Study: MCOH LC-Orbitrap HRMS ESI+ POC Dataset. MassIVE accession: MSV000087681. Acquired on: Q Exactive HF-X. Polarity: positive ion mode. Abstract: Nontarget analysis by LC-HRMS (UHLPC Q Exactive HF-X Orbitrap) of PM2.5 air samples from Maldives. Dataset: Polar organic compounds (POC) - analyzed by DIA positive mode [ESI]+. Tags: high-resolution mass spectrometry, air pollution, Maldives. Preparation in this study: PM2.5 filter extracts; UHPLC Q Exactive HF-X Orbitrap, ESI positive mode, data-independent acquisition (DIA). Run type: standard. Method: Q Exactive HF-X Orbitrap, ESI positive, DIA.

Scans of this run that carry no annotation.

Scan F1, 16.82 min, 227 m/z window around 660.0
55.0546,281
57.0702,267
67.0544,170
69.0701,224
70.0653,111
71.0857,116
79.0591,100
81.0773,256
83.0931,280
91.0596,106
93.0742,126
95.0900,266
100.1156,1000
105.0712,98
107.0505,109
107.0869,110
109.1014,168
111.0442,130
128.0707,115
182.1542,450
209.1651,178
210.1491,282

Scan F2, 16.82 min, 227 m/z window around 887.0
71.0857,438
73.0470,289
81.0774,769
83.0932,513
85.1081,315
89.0660,449
91.0596,306
91.0627,355
93.0743,360
95.0900,1000
97.1047,427
107.0870,438
109.1015,834
119.0858,309
121.1015,423
123.1171,425
128.9538,509
135.1171,295
167.0559,338
184.0738,481
219.1749,278
227.2010,674

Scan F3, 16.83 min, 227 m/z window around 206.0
53.0390,65
55.0546,235
57.0702,119
59.0494,82
62.9293,82
62.9820,141
65.0388,79
67.0544,105
69.0700,74
78.9992,304
79.0591,108
81.0773,95
83.0931,114
91.0595,143
93.0742,58
95.0535,136
95.0899,86
98.9876,173
100.1155,1000
101.1179,63
107.0504,146
149.0235,73

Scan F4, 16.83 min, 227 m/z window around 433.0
55.0546,1000
57.0702,333
67.0544,339
69.0700,251
71.0856,142
79.0591,236
81.0773,417
83.0931,316
91.0595,274
93.0742,203
95.0899,341
97.1046,105
98.9876,241
100.1155,558
105.0712,237
107.0504,146
107.0868,130
109.1013,170
111.0441,109
119.0857,139
182.1542,112
210.1490,142

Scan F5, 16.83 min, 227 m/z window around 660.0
55.0546,286
57.0702,264
67.0544,180
69.0700,227
70.0653,109
71.0856,127
79.0591,104
81.0773,266
83.0931,278
91.0595,99
93.0742,130
95.0899,273
97.1046,96
100.1156,1000
107.0505,119
107.0869,111
109.1013,165
111.0442,144
128.0707,123
182.1542,479
209.1650,191
210.1490,303

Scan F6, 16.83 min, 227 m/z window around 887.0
71.0857,421
81.0774,743
83.0932,522
85.1081,305
89.0660,420
91.0596,278
91.0627,333
93.0743,360
95.0900,1000
97.1047,419
107.0870,431
109.1014,774
119.0858,305
121.1014,409
123.1171,412
128.9538,529
135.1171,283
163.1120,293
167.0558,339
184.0738,469
219.1748,320
227.2010,683

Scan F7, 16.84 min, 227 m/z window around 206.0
51.0233,58
53.0389,77
55.0546,257
57.0702,111
59.0494,79
62.9293,94
62.9819,154
65.0388,84
67.0544,109
69.0700,64
78.9992,309
79.0591,96
81.0773,90
83.0931,115
91.0595,112
95.0535,133
95.0899,82
98.9876,160
100.1155,1000
101.1178,64
107.0504,167
149.0235,82

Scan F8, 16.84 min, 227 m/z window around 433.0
55.0546,1000
57.0702,287
67.0544,307
69.0700,238
71.0856,129
79.0591,207
81.0773,382
83.0931,316
91.0595,261
93.0742,182
95.0899,305
97.1046,96
98.9876,296
100.1155,575
105.0712,243
107.0505,138
107.0868,127
109.1013,156
111.0441,99
119.0857,136
182.1541,121
210.1490,164

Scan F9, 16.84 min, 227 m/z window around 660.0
55.0546,279
57.0702,273
67.0544,182
69.0700,213
70.0653,114
71.0856,116
79.0591,99
81.0773,268
83.0931,285
91.0595,101
93.0742,134
95.0899,279
100.1155,1000
105.0712,96
107.0505,121
107.0869,121
109.1013,171
111.0442,129
128.0707,123
182.1541,458
209.1650,201
210.1490,281

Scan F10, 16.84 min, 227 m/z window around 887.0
71.0857,419
81.0774,749
83.0932,479
85.1081,320
89.0660,396
91.0596,292
91.0627,344
93.0743,359
95.0900,1000
97.1047,400
107.0870,407
109.1014,791
119.0858,280
121.1014,397
123.1171,425
128.9538,550
135.1171,288
163.1120,315
167.0558,333
184.0738,472
219.1748,347
227.2009,695

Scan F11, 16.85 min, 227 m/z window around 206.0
53.0390,68
55.0546,242
57.0702,118
59.0494,81
62.9293,83
62.9819,153
65.0388,81
67.0544,118
69.0700,77
78.9992,320
79.0591,104
81.0773,95
83.0931,123
91.0595,113
95.0535,138
95.0899,83
98.9876,171
100.1155,1000
101.1178,62
105.0711,59
107.0504,166
149.0234,81

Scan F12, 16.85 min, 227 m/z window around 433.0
55.0546,1000
57.0702,305
67.0544,333
69.0700,235
71.0856,133
79.0591,212
81.0773,392
83.0931,357
91.0595,274
93.0742,183
95.0899,348
97.1046,103
98.9876,317
100.1155,607
105.0712,248
107.0504,121
107.0868,114
109.1012,181
119.0857,146
123.1169,107
182.1541,135
210.1490,162
